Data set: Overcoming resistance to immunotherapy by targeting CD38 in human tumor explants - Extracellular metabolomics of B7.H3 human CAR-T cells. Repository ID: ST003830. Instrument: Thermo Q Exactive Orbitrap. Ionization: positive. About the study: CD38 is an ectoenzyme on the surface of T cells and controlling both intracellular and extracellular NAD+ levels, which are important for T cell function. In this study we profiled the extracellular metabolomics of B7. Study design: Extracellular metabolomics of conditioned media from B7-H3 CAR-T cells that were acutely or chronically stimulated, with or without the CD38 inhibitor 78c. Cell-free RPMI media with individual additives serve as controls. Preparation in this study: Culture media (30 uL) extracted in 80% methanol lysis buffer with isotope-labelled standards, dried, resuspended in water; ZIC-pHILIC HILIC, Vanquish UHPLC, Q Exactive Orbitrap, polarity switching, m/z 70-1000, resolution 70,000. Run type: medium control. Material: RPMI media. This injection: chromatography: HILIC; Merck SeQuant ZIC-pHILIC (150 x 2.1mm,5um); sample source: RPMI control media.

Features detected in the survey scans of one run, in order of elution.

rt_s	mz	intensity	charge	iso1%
637	173.092	3.1e6	-	-
637	220.082	2.6e6	-	-
637	294.130	2.4e6	-	-
637	249.108	2.1e6	-	-
637	328.124	1.7e6	-	-
637	327.140	1.6e6	-	-
637	263.124	1.4e6	-	-
637	318.202	1.4e6	1	12
637	232.082	1.3e6	-	-
637	229.118	1.2e6	-	-
637	289.139	1.2e6	-	-
637	321.093	9.2e5	-	-
637	213.087	8.8e5	-	-
637	294.155	8.5e5	-	-
637	403.084	8.3e5	-	-
637	215.103	8.2e5	-	-
637	258.110	7.8e5	-	-
637	274.092	7.7e5	-	-
637	217.082	7.5e5	-	-
637	203.103	6.9e5	-	-
637	177.999	6.9e5	-	-
637	230.113	6.9e5	-	-
637	245.022	6.3e5	-	-
637	153.999	6.0e5	-	-
637	247.092	6.0e5	-	-
637	251.041	5.8e5	-	-
637	263.087	5.6e5	-	-
637	162.113	5.0e5	-	-
637	190.071	4.3e5	-	-
637	187.108	4.0e5	-	-
637	211.119	3.9e5	-	-
638	278.087	3.1e6	1	10
638	296.098	3.0e6	1	10
638	319.161	1.4e6	1	13
638	257.125	5.8e5	-	-
638	196.010	4.0e5	-	-
639	293.098	2.1e6	1	14
639	275.087	1.3e6	-	-
639	231.069	1.1e6	-	-
639	262.103	8.5e5	-	-
